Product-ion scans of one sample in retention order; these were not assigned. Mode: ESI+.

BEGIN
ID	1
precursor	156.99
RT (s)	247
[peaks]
53.9397	0.03,
74.9380	0.20,
78.9975	0.17,
92.9484	0.07,
97.0079	0.30,
102.0915	0.03,
106.9921	0.95,
115.9642	0.66,
125.0025	1.00,
126.9553	0.04,
130.0077	0.02,
133.9745	0.11
END

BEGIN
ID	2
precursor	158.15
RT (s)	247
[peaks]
55.9351	0.25,
78.9975	0.20,
88.9688	0.05,
90.9480	0.05,
97.0079	0.27,
102.0917	0.06,
106.9922	1.00,
107.9505	0.05,
117.9596	0.13,
125.0025	0.90,
128.9507	0.35,
135.9453	0.17,
146.9611	0.09,
158.1538	0.12
END

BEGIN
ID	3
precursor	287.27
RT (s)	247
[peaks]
119.0492	0.04,
123.0440	0.03,
147.0439	0.73,
148.0473	0.05,
167.0337	1.00,
168.0370	0.06,
189.0542	0.02,
226.2162	0.22,
227.2196	0.02,
270.2435	0.02
END

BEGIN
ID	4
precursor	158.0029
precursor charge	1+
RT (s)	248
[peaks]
55.9351	0.19,
74.9380	0.06,
78.9975	0.18,
90.9481	0.04,
97.0079	0.23,
102.0916	0.05,
106.9922	1.00,
107.9506	0.04,
115.9642	0.15,
117.9596	0.11,
125.0025	0.82,
128.9507	0.27,
135.9453	0.14,
146.9611	0.07
END

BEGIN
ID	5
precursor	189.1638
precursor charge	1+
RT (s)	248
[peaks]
81.0703	0.36,
91.0544	0.07,
93.0702	0.18,
95.0858	0.73,
105.0701	0.29,
107.0859	0.32,
109.1014	0.19,
119.0856	0.34,
121.1009	0.07,
133.1012	0.55,
144.9469	0.09,
147.1167	0.31,
161.1320	0.19,
189.1635	1.00
END

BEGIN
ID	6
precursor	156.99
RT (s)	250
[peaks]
53.9398	0.02,
72.9376	0.02,
74.9380	0.19,
78.9974	0.18,
92.9484	0.06,
97.0079	0.31,
102.0916	0.03,
106.9921	0.93,
110.0714	0.02,
113.9638	0.02,
115.9641	0.64,
125.0025	1.00,
126.9551	0.03,
133.9745	0.11
END

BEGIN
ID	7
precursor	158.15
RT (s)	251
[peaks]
55.9350	0.24,
76.9335	0.05,
78.9975	0.19,
90.9480	0.05,
97.0079	0.29,
102.0916	0.04,
106.9921	1.00,
107.9506	0.05,
117.9596	0.14,
125.0025	0.91,
128.9507	0.32,
135.9452	0.16,
146.9611	0.09,
158.1538	0.10
END

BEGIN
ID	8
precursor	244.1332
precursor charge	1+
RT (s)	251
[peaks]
57.0342	0.39,
93.0702	0.04,
115.9642	0.03,
116.9720	0.09,
121.0649	1.00,
122.0681	0.03,
166.9948	0.07,
184.9689	0.07,
185.0056	0.08,
188.1067	0.16,
210.8834	0.11,
221.9300	0.03,
233.8992	0.08,
238.8785	0.08
END

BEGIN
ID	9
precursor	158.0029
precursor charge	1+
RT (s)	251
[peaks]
55.9351	0.21,
74.9380	0.06,
78.9975	0.20,
90.9480	0.04,
97.0079	0.25,
102.0916	0.04,
106.9921	1.00,
107.9506	0.05,
115.9642	0.17,
117.9596	0.12,
125.0025	0.85,
128.9507	0.28,
135.9453	0.14,
146.9611	0.07
END

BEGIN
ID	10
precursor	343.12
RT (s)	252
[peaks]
95.0860	0.03,
183.1746	0.04,
240.2319	1.00,
241.2352	0.08,
282.0876	0.11,
297.0762	0.05,
299.0907	0.08,
309.0765	0.02,
310.0823	0.05,
313.0701	0.15,
327.0854	0.05,
328.0930	0.05,
343.1173	0.19
END

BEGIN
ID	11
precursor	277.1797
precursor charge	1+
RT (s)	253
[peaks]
65.0577	0.06,
81.0703	0.12,
93.0702	0.08,
95.0857	0.06,
107.0858	0.07,
109.0648	0.07,
111.0444	0.11,
119.0857	0.05,
121.1012	0.06,
133.1011	0.06,
135.1165	0.05,
137.0596	1.00,
138.0631	0.06,
147.1164	0.07
END

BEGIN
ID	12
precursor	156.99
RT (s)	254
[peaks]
53.9398	0.03,
74.9380	0.20,
78.9975	0.17,
92.9484	0.07,
97.0079	0.30,
102.0915	0.03,
106.9921	0.92,
110.0715	0.02,
113.9637	0.02,
115.9642	0.68,
125.0025	1.00,
126.9554	0.04,
130.0083	0.02,
133.9746	0.12
END

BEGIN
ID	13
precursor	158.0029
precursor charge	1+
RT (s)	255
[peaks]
55.9351	0.21,
74.9380	0.07,
76.9334	0.04,
78.9975	0.21,
97.0079	0.27,
102.0915	0.04,
106.9921	1.00,
107.9506	0.05,
115.9642	0.17,
117.9596	0.12,
125.0025	0.89,
128.9507	0.27,
135.9452	0.13,
146.9611	0.06
END

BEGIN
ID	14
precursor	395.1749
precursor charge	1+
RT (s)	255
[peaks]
57.0707	0.03,
64.0681	0.13,
96.0814	0.02,
98.0967	1.00,
99.1001	0.03,
182.1537	0.19,
311.1165	0.55,
312.1200	0.07,
395.1744	0.04
END

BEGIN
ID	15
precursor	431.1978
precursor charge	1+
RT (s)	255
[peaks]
195.0918	0.11,
220.0866	1.00,
221.0899	0.07,
237.1129	0.20,
313.1439	0.52,
314.1470	0.08,
431.1972	0.79
END

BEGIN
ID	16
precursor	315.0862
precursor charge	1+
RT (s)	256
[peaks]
64.9151	0.01,
272.0675	0.01,
300.0623	0.39,
301.0662	0.03,
315.0858	1.00
END

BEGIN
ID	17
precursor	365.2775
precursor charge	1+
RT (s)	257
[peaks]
81.0700	0.02,
83.0608	0.02,
109.1016	0.03,
123.0392	0.02,
126.0526	0.65,
133.0672	0.02,
179.9708	0.02,
240.2320	0.71,
241.2356	0.03,
262.2136	0.32,
263.2181	0.03,
307.2719	1.00,
308.2755	0.12,
365.2771	0.04
END

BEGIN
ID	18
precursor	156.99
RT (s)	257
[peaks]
53.9398	0.02,
74.9381	0.20,
78.9975	0.17,
92.9485	0.07,
97.0080	0.32,
102.0917	0.03,
106.9922	0.93,
113.9640	0.02,
115.9642	0.66,
125.0026	1.00,
126.9554	0.03,
133.9746	0.11
END

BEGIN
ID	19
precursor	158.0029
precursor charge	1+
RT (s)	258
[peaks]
55.9351	0.19,
74.9381	0.06,
76.9335	0.04,
78.9975	0.21,
90.9480	0.04,
97.0079	0.26,
106.9922	1.00,
107.9507	0.04,
115.9642	0.18,
117.9596	0.12,
125.0025	0.86,
128.9508	0.24,
135.9453	0.12,
146.9611	0.06
END

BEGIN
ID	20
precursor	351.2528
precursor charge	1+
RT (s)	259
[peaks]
67.0548	0.48,
81.0703	0.58,
93.0703	0.77,
95.0860	0.46,
105.0700	0.60,
107.0857	0.73,
119.0856	0.69,
121.1013	0.64,
133.1012	0.86,
135.1168	0.67,
147.1166	0.92,
159.1162	0.40,
161.1325	0.67,
259.2054	1.00
END

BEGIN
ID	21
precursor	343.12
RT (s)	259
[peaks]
183.1742	0.05,
240.2318	1.00,
241.2352	0.07,
282.0883	0.32,
283.0912	0.03,
297.0752	0.02,
299.0909	0.03,
309.0752	0.03,
310.0829	0.23,
311.0867	0.03,
327.0858	0.09,
328.0934	0.20,
329.0975	0.03,
343.1171	0.57
END

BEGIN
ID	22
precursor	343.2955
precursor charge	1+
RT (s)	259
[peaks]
183.1743	0.04,
240.2319	1.00,
241.2351	0.09,
282.0883	0.87,
283.0916	0.11,
297.0750	0.06,
298.0814	0.03,
299.0907	0.08,
309.0755	0.08,
310.0831	0.60,
311.0862	0.08,
327.0859	0.23,
328.0935	0.53,
329.0967	0.07
END

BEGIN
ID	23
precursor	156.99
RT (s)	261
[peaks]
53.9398	0.02,
72.9376	0.02,
74.9381	0.22,
78.9975	0.18,
92.9485	0.07,
97.0079	0.31,
102.0917	0.02,
106.9922	0.95,
110.0717	0.02,
113.9638	0.02,
115.9642	0.78,
125.0026	1.00,
126.9555	0.03,
133.9747	0.12
END

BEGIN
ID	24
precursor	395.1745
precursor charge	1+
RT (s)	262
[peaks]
98.0967	1.00,
99.1000	0.04,
182.1534	0.14,
311.1166	0.53,
312.1187	0.05
END

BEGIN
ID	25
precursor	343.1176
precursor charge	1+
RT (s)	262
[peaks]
183.1746	0.02,
240.2319	0.82,
241.2357	0.06,
282.0883	0.51,
283.0925	0.06,
297.0753	0.03,
299.0901	0.06,
309.0742	0.05,
310.0831	0.36,
311.0879	0.04,
327.0860	0.15,
328.0935	0.33,
329.0986	0.04,
343.1172	1.00
END

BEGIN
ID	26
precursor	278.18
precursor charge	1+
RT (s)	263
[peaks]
57.0705	0.16,
61.0111	0.03,
81.0702	0.02,
121.1010	0.02,
149.0233	0.10,
179.1065	0.12,
180.1098	0.03,
219.1381	0.03,
235.1690	1.00,
236.1724	0.33,
237.1755	0.02,
278.1827	0.10
END

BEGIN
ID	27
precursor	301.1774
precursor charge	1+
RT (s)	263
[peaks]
62.0190	0.26,
95.0862	0.05,
114.0921	0.07,
161.9423	0.04,
188.8273	0.05,
240.2320	1.00,
277.0745	0.07,
301.1768	0.47
END

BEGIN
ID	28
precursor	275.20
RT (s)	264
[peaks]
95.0858	0.50,
105.0701	0.67,
107.0857	0.51,
119.0856	0.85,
121.1011	0.51,
131.0853	0.59,
133.1010	0.93,
135.0803	0.43,
145.1011	0.52,
147.1166	0.91,
157.1009	0.44,
159.1167	0.70,
173.1322	1.00,
275.1999	0.96
END

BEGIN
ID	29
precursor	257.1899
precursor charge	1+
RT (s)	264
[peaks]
107.0858	0.19,
119.0856	0.24,
121.1012	1.00,
135.0806	0.20,
145.1010	0.24,
157.1008	0.24,
159.1167	0.28,
171.1167	0.20,
173.1322	0.44,
183.1162	0.18,
199.1479	0.58,
213.1635	0.18,
239.1792	0.19,
257.1896	0.63
END

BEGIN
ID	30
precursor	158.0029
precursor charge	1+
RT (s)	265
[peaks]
55.9351	0.19,
74.9380	0.07,
76.9334	0.05,
78.9975	0.19,
90.9480	0.04,
97.0079	0.26,
102.0916	0.04,
106.9921	1.00,
115.9642	0.18,
117.9595	0.13,
125.0025	0.86,
128.9507	0.24,
135.9452	0.12,
146.9612	0.05
END

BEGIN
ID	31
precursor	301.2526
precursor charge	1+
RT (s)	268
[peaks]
81.0703	0.96,
93.0703	0.38,
95.0858	1.00,
105.0700	0.42,
107.0857	0.55,
109.1014	0.48,
121.1013	0.53,
123.1169	0.38,
135.1166	0.37,
149.1319	0.54,
173.1322	0.40,
175.1481	0.41,
187.1478	0.45,
283.2417	0.89
END

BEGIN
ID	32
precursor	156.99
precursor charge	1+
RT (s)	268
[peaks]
74.9380	0.25,
78.9975	0.18,
92.9484	0.08,
97.0079	0.31,
102.0915	0.02,
106.9921	0.97,
110.0714	0.02,
113.9640	0.02,
115.9642	0.80,
125.0025	1.00,
126.9554	0.04,
130.0078	0.02,
133.9745	0.13
END

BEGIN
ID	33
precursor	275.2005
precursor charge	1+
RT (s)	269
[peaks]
91.0546	0.41,
93.0703	0.31,
95.0860	0.30,
105.0701	0.52,
107.0859	0.30,
119.0856	0.86,
133.1012	0.79,
145.1013	0.31,
147.1168	0.85,
151.0752	0.53,
159.1167	0.33,
161.1324	0.33,
217.1222	0.42,
275.2001	1.00
END

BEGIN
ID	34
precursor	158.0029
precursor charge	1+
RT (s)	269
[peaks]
55.9351	0.17,
74.9380	0.07,
76.9334	0.04,
78.9975	0.19,
90.9480	0.04,
97.0079	0.25,
106.9922	1.00,
107.9508	0.03,
115.9642	0.20,
117.9596	0.13,
125.0026	0.85,
128.9507	0.22,
135.9453	0.11,
146.9611	0.05
END

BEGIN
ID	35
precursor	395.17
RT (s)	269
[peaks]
64.0017	0.10,
98.0967	1.00,
182.1537	0.17,
311.1167	0.51,
312.1208	0.05,
365.0632	0.11,
380.0874	0.06,
395.1735	0.03
END

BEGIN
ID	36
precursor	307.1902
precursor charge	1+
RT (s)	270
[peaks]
55.0549	0.07,
57.0341	0.17,
67.0548	0.07,
79.0545	0.13,
81.0702	0.16,
83.0496	0.65,
93.0699	0.11,
95.0858	0.11,
105.0698	0.06,
111.0442	1.00,
117.0698	0.06,
119.0856	0.07,
135.0805	0.06,
159.0803	0.07
END

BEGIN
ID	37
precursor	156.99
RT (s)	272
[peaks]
53.9398	0.02,
72.9376	0.03,
74.9380	0.25,
78.9975	0.18,
92.9484	0.08,
97.0079	0.30,
102.0915	0.02,
106.9922	0.96,
110.0714	0.02,
113.9639	0.02,
115.9642	0.84,
125.0025	1.00,
126.9556	0.03,
133.9746	0.15
END

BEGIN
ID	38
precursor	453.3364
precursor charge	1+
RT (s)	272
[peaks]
95.0859	0.57,
107.0857	0.66,
109.1014	0.39,
119.0856	0.64,
121.1014	0.48,
133.1012	0.45,
145.1010	0.42,
159.1167	0.53,
175.1474	0.35,
187.1480	0.62,
189.1637	1.00,
201.1637	0.98,
213.1636	0.48,
215.1794	0.42
END

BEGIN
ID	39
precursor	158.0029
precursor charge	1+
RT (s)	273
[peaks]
55.9351	0.18,
74.9380	0.08,
76.9334	0.04,
78.9975	0.20,
90.9481	0.04,
97.0079	0.27,
106.9922	1.00,
107.9507	0.04,
115.9642	0.20,
117.9596	0.14,
125.0026	0.90,
128.9508	0.21,
135.9453	0.12,
146.9612	0.05
END

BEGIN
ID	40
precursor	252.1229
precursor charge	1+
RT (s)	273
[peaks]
140.0341	0.30,
168.0291	0.14,
182.0810	0.87,
183.0845	0.06,
210.0759	1.00,
211.0790	0.08
END

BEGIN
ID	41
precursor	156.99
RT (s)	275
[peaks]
72.9376	0.02,
74.9380	0.28,
78.9974	0.17,
92.9484	0.09,
97.0079	0.30,
102.0916	0.02,
106.9921	0.92,
110.0714	0.02,
113.9638	0.02,
115.9641	0.89,
125.0025	1.00,
126.9554	0.03,
133.9745	0.15
END

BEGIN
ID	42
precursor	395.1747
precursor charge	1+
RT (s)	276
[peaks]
98.0967	1.00,
99.0998	0.04,
182.1538	0.17,
311.1165	0.55,
312.1212	0.06
END

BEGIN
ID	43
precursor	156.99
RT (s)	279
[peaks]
53.9398	0.02,
72.9377	0.02,
74.9380	0.26,
78.9975	0.17,
92.9484	0.08,
97.0079	0.29,
102.0915	0.02,
106.9922	0.95,
110.0713	0.02,
115.9642	0.89,
125.0025	1.00,
126.9552	0.02,
130.0079	0.02,
133.9746	0.14
END

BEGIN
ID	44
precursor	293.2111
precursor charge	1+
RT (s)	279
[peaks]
67.0548	0.47,
69.0704	0.33,
81.0704	1.00,
93.0704	0.45,
95.0859	0.47,
105.0702	0.40,
107.0859	0.46,
109.0652	0.52,
109.1013	0.60,
119.0855	0.46,
121.1011	0.32,
123.0804	0.32,
133.1012	0.49,
275.2010	0.39
END

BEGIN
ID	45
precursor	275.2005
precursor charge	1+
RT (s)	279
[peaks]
69.0704	0.32,
81.0703	0.39,
91.0545	0.42,
93.0703	0.37,
95.0858	0.34,
105.0701	0.83,
107.0857	0.34,
119.0855	0.81,
131.0856	0.30,
133.1011	1.00,
145.1011	0.29,
147.1166	0.81,
159.1168	0.30,
275.2001	0.81
END

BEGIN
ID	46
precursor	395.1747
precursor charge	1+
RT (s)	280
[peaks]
63.9835	0.04,
63.9872	0.08,
98.0967	1.00,
99.1000	0.04,
182.1536	0.15,
311.1166	0.52,
312.1201	0.04
END

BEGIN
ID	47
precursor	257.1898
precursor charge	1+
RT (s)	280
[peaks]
64.0382	0.29,
119.0857	0.20,
121.1013	1.00,
135.0802	0.21,
145.1011	0.29,
157.1009	0.30,
159.1168	0.26,
171.1162	0.20,
173.1323	0.35,
183.1167	0.21,
199.1479	0.59,
234.9516	0.20,
239.1780	0.21,
257.1893	0.69
END

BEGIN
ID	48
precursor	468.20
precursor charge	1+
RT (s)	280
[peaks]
105.0337	1.00,
106.0371	0.12,
224.1066	0.39,
225.1103	0.13,
264.1390	0.02,
274.0836	0.08,
385.1907	0.11,
386.1957	0.05,
407.1729	0.35,
408.1764	0.23,
468.1972	0.20
END

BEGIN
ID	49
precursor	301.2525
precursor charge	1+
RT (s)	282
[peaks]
81.0703	0.93,
93.0704	0.37,
95.0859	1.00,
105.0701	0.42,
107.0858	0.55,
109.1013	0.58,
121.1013	0.43,
133.1012	0.49,
135.1166	0.35,
149.1323	0.56,
175.1478	0.35,
187.1479	0.38,
283.2420	0.72,
301.2516	0.35
END

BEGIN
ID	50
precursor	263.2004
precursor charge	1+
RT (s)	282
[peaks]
81.0703	0.44,
93.0703	0.36,
95.0859	0.26,
107.0857	0.44,
109.1013	0.19,
121.1011	0.50,
123.1171	0.11,
133.1012	0.10,
135.1169	0.32,
147.1166	0.16,
149.1324	1.00,
163.1479	0.10,
202.8954	0.11,
220.9059	0.11
END

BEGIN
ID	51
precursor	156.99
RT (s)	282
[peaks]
74.9381	0.28,
78.9975	0.18,
92.9485	0.09,
97.0079	0.29,
102.0917	0.03,
106.9922	0.93,
110.0714	0.02,
113.9640	0.02,
115.9642	0.92,
125.0026	1.00,
126.9554	0.03,
133.9746	0.16
END

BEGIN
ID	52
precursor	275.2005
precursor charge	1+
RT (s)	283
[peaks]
67.0548	0.31,
79.0545	0.29,
81.0703	0.45,
91.0546	0.48,
93.0702	0.49,
95.0858	0.37,
105.0700	0.80,
107.0856	0.33,
119.0856	0.73,
131.0852	0.31,
133.1011	1.00,
147.1167	0.77,
159.1165	0.30,
275.2002	0.87
END

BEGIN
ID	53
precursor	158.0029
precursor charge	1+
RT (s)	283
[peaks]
55.9351	0.16,
74.9380	0.11,
76.9334	0.06,
78.9975	0.21,
97.0079	0.28,
102.0916	0.04,
106.9922	1.00,
115.9642	0.24,
117.9596	0.17,
125.0025	0.97,
128.9507	0.21,
133.9746	0.04,
135.9453	0.10,
146.9612	0.05
END

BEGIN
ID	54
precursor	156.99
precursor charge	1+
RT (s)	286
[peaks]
72.9376	0.02,
74.9380	0.30,
78.9974	0.18,
92.9484	0.10,
97.0079	0.30,
102.0917	0.02,
106.9921	0.99,
110.0713	0.03,
113.9638	0.02,
115.9642	0.97,
125.0025	1.00,
126.9554	0.03,
130.0078	0.02,
133.9745	0.17
END

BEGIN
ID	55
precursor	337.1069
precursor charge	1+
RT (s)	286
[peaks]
65.9173	0.25,
71.0497	0.12,
134.9560	0.10,
135.0440	1.00,
185.0596	0.36,
215.0704	0.23,
231.0801	0.12,
237.0543	0.23,
261.0909	0.56,
266.0565	0.23,
267.0644	0.41,
279.0652	0.13,
289.0858	0.74,
319.0959	0.12
END

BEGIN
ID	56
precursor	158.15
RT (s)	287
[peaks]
55.9351	0.18,
76.9334	0.06,
78.9975	0.18,
90.9480	0.04,
97.0079	0.30,
102.0916	0.04,
106.9921	0.99,
107.9507	0.04,
117.9596	0.18,
125.0025	1.00,
128.9507	0.21,
135.9452	0.11,
146.9611	0.06,
158.1537	0.09
END

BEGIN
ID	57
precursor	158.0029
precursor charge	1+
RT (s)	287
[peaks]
55.9351	0.15,
74.9380	0.09,
76.9335	0.05,
78.9975	0.18,
97.0079	0.27,
102.0917	0.04,
106.9921	1.00,
115.9642	0.23,
117.9596	0.17,
125.0025	0.93,
128.9507	0.20,
133.9745	0.03,
135.9453	0.10,
146.9611	0.05
END

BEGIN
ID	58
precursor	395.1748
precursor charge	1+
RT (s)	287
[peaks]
98.0967	1.00,
99.0999	0.04,
182.1536	0.19,
294.0898	0.03,
311.1166	0.57,
312.1187	0.05
END

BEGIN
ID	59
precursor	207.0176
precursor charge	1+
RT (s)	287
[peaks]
81.0703	0.02,
93.0702	0.02,
95.0856	0.04,
105.0700	0.04,
115.9643	1.00,
123.0807	0.02,
133.1014	0.02,
133.9747	0.20,
147.1165	0.05,
161.0959	0.21,
174.9848	0.12,
184.0013	0.05,
184.9690	0.49,
189.0909	0.17
END

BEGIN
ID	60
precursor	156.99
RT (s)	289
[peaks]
72.9376	0.02,
74.9380	0.30,
78.9975	0.17,
92.9484	0.10,
97.0079	0.29,
102.0916	0.03,
106.9921	0.94,
114.9670	0.02,
115.9642	1.00,
125.0025	0.95,
126.9556	0.02,
133.9745	0.18,
148.0185	0.02
END

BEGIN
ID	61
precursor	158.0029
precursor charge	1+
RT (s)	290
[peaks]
55.9351	0.14,
74.9381	0.09,
76.9335	0.05,
78.9976	0.20,
97.0080	0.28,
102.0917	0.04,
106.9923	1.00,
115.9643	0.26,
117.9597	0.18,
125.0027	0.95,
128.9509	0.20,
133.9746	0.04,
135.9454	0.09,
146.9613	0.05
END

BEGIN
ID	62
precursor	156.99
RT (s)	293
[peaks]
74.9380	0.29,
78.9975	0.16,
92.9484	0.09,
97.0079	0.30,
102.0916	0.03,
106.9922	0.88,
110.0716	0.02,
115.9642	1.00,
125.0025	0.94,
126.9556	0.03,
133.9746	0.16
END

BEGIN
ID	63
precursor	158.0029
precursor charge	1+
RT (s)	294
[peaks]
55.9351	0.14,
74.9380	0.10,
76.9335	0.06,
78.9975	0.19,
97.0079	0.31,
102.0916	0.04,
106.9922	1.00,
115.9642	0.27,
117.9596	0.19,
125.0025	0.99,
128.9507	0.18,
133.9745	0.05,
135.9453	0.09,
146.9611	0.05
END

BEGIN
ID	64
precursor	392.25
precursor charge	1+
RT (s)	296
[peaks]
57.0706	0.14,
65.0598	0.05,
71.0861	0.14,
149.0233	1.00,
150.0267	0.13,
392.2488	0.06
END

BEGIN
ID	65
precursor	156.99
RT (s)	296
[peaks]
64.0551	0.02,
72.9376	0.02,
74.9381	0.28,
78.9975	0.15,
92.9485	0.10,
97.0080	0.25,
102.0917	0.03,
106.9923	0.79,
110.0715	0.02,
115.9643	1.00,
125.0027	0.84,
126.9557	0.02,
133.9747	0.18
END

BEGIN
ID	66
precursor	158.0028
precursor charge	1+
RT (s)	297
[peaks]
55.9351	0.12,
74.9380	0.10,
76.9334	0.06,
78.9975	0.19,
97.0079	0.31,
102.0916	0.04,
106.9921	1.00,
115.9642	0.29,
117.9596	0.20,
125.0025	0.99,
128.9507	0.17,
133.9745	0.05,
135.9453	0.09,
146.9611	0.04
END

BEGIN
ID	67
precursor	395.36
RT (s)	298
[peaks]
57.0705	0.03,
96.0809	0.03,
98.0967	1.00,
99.1000	0.04,
180.1748	0.06,
182.1538	0.16,
197.2011	0.78,
198.1851	0.05,
198.2046	0.06,
311.1168	0.51,
312.1203	0.07,
377.3525	0.31,
378.3582	0.05,
395.3622	0.21
END

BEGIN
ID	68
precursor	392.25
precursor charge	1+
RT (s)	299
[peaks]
57.0706	0.13,
71.0860	0.13,
149.0232	1.00,
150.0267	0.11,
392.2473	0.04
END

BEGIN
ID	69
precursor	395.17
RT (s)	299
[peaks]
57.0705	0.03,
98.0968	1.00,
99.0998	0.02,
182.1539	0.15,
197.2012	0.30,
311.1171	0.58,
312.1208	0.05,
377.3522	0.14,
395.1737	0.03
END

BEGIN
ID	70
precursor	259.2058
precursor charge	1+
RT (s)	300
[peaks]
93.0703	0.31,
95.0861	0.31,
105.0702	0.70,
107.0858	0.35,
119.0857	0.73,
133.1013	0.71,
145.1011	0.45,
147.1166	0.66,
159.1167	0.56,
161.1325	0.58,
201.1641	0.38,
207.8760	0.30,
241.1954	0.36,
259.2054	1.00
END

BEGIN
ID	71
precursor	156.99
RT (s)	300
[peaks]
74.9380	0.29,
78.9975	0.14,
92.9484	0.09,
97.0079	0.24,
106.9922	0.77,
115.9642	1.00,
125.0025	0.79,
133.9746	0.15
END

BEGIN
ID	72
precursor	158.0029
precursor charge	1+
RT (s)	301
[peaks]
55.9351	0.13,
74.9380	0.12,
76.9334	0.07,
78.9975	0.19,
97.0079	0.31,
102.0916	0.05,
106.9922	0.99,
115.9642	0.30,
117.9596	0.20,
125.0025	1.00,
128.9507	0.15,
133.9746	0.05,
135.9453	0.09,
146.9612	0.05
END

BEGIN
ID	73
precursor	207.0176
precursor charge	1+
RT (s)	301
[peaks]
115.9642	1.00,
116.9716	0.04,
133.1009	0.03,
133.9746	0.20,
174.9852	0.08,
184.9691	0.36
END

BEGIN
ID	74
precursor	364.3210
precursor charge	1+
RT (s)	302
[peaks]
57.0705	0.03,
88.0761	0.08,
91.0546	1.00,
92.0579	0.13,
102.0916	0.05,
118.0864	0.06,
242.2476	0.11,
243.2513	0.03,
254.2471	0.03,
256.2632	0.42,
257.2665	0.16,
272.2580	0.28,
273.2614	0.10,
364.3205	0.16
END

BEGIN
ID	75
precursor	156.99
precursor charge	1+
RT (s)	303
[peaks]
74.9381	0.30,
78.9976	0.12,
92.9485	0.09,
97.0080	0.19,
102.0916	0.02,
106.9922	0.66,
115.9643	1.00,
125.0026	0.71,
133.9747	0.17
END

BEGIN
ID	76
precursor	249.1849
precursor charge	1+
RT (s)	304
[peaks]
81.0704	0.24,
93.0702	0.22,
95.0859	0.44,
107.0855	0.24,
109.1015	0.35,
119.0856	0.23,
121.1014	0.23,
133.1013	0.27,
147.1167	0.50,
203.1794	1.00,
203.8815	0.19,
226.9275	0.23,
231.1743	0.29,
249.1844	0.39
END

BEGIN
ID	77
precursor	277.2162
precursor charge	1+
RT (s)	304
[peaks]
67.0549	0.13,
69.0704	0.13,
79.0546	0.13,
81.0703	0.30,
93.0701	0.27,
95.0859	0.19,
107.0856	0.13,
109.1013	0.10,
121.1011	0.21,
133.1012	0.10,
135.1165	0.15,
137.0596	1.00,
149.1327	0.11,
235.1693	0.09
END

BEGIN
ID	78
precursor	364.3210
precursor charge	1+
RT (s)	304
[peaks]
57.0705	0.04,
88.0761	0.08,
91.0546	1.00,
92.0578	0.03,
102.0915	0.05,
118.0864	0.06,
212.2372	0.02,
242.2473	0.12,
254.2477	0.03,
256.2631	0.53,
257.2665	0.04,
272.2580	0.33,
273.2616	0.04,
364.3205	0.28
END

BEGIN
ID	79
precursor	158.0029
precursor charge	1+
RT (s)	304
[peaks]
55.9351	0.13,
74.9380	0.12,
76.9334	0.07,
78.9975	0.19,
97.0079	0.28,
102.0917	0.04,
106.9922	1.00,
115.9642	0.32,
117.9596	0.23,
125.0026	0.97,
128.9507	0.16,
133.9745	0.05,
135.9453	0.08,
146.9612	0.04
END

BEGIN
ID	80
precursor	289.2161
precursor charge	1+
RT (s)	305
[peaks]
95.0859	0.59,
107.0858	0.28,
109.1013	0.38,
121.1012	0.56,
135.1169	0.51,
147.1169	0.32,
149.1324	0.20,
159.1167	0.24,
161.1326	0.24,
173.1324	0.41,
187.1474	0.25,
219.1376	0.22,
243.2106	1.00,
289.2158	0.36
END

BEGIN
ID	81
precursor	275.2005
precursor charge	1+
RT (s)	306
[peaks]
69.0703	0.25,
81.0705	0.44,
91.0546	0.43,
95.0858	0.35,
105.0700	0.80,
107.0857	0.33,
119.0857	0.85,
121.1013	0.28,
131.0855	0.28,
133.1012	1.00,
145.1011	0.33,
147.1168	0.64,
159.1166	0.25,
275.2000	0.96
END

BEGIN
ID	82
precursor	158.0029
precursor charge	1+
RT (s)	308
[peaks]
55.9351	0.12,
74.9380	0.13,
76.9334	0.07,
78.9975	0.18,
97.0079	0.30,
102.0916	0.04,
106.9922	0.95,
115.9642	0.34,
117.9596	0.23,
125.0025	1.00,
128.9508	0.15,
133.9746	0.06,
135.9453	0.08,
146.9612	0.04
END

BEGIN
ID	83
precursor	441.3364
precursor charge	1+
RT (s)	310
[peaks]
57.0704	0.11,
67.0547	0.11,
69.0703	0.12,
81.0703	0.64,
83.0858	0.12,
95.0858	0.87,
109.1014	0.41,
121.1012	0.13,
123.1167	0.36,
137.1323	1.00,
149.1323	0.14,
187.1480	0.10,
199.1482	0.10,
215.1428	0.14
END

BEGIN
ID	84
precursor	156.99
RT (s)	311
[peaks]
74.9380	0.29,
78.9975	0.13,
92.9484	0.09,
97.0079	0.22,
106.9922	0.68,
115.9642	1.00,
125.0026	0.69,
133.9746	0.17
END

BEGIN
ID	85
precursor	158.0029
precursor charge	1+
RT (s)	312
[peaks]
55.9351	0.11,
74.9380	0.14,
76.9334	0.08,
78.9975	0.18,
92.9484	0.05,
97.0079	0.31,
106.9922	0.95,
115.9642	0.38,
117.9596	0.28,
125.0025	1.00,
128.9507	0.14,
133.9746	0.06,
135.9453	0.07,
135.9699	0.05
END

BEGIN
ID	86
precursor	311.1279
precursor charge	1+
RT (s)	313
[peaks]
67.0547	0.02,
81.0704	0.06,
95.0860	0.02,
98.0967	0.19,
209.1171	0.07,
278.0935	0.17,
281.0804	0.49,
282.0827	0.05,
295.0957	0.02,
296.1040	0.94,
297.1081	0.15,
311.1273	1.00
END

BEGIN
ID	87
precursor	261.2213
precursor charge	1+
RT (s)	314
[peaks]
67.0549	0.47,
79.0548	0.56,
81.0704	0.78,
93.0703	1.00,
95.0859	0.65,
107.0858	0.88,
109.1015	0.32,
121.1014	0.91,
135.1169	0.83,
147.1168	0.31,
149.1325	0.67,
163.1481	0.55,
243.2107	0.59,
261.2211	0.64
END

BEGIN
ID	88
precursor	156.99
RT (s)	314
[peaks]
74.9381	0.31,
78.9975	0.12,
92.9485	0.10,
97.0079	0.20,
106.9922	0.62,
115.9642	1.00,
125.0026	0.64,
133.9746	0.17
END

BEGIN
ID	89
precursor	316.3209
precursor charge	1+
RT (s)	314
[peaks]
57.0706	0.14,
70.0657	0.13,
71.0860	0.10,
85.1016	0.08,
88.0761	0.57,
106.0866	0.76,
119.0853	0.02,
255.2314	0.11,
284.1702	0.02,
298.3092	0.02,
316.3207	1.00
END

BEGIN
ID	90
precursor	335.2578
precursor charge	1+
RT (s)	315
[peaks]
57.0342	0.28,
67.0548	0.62,
69.0704	0.21,
79.0547	0.25,
81.0704	0.86,
93.0702	0.46,
95.0860	1.00,
107.0858	0.41,
109.1014	0.59,
121.1013	0.40,
135.1169	0.37,
149.1323	0.33,
261.2218	0.33,
335.2579	0.30
END

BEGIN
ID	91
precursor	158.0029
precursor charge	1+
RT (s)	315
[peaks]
55.9351	0.11,
74.9380	0.15,
76.9335	0.09,
78.9975	0.18,
92.9484	0.05,
97.0079	0.30,
102.0917	0.05,
106.9922	0.96,
115.9642	0.40,
117.9596	0.28,
125.0026	1.00,
128.9507	0.14,
133.9746	0.07,
135.9453	0.07
END

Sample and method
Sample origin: Euphorbiaceae
Mass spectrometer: Q-Exactive Plus
Study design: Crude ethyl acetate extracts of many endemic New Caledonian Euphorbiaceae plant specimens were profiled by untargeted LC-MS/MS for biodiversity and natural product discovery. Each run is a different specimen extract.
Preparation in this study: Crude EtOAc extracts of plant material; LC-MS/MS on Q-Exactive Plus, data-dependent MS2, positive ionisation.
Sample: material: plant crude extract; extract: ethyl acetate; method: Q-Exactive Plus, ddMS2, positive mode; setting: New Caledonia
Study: New Caledonian Euphorbiaceae part2
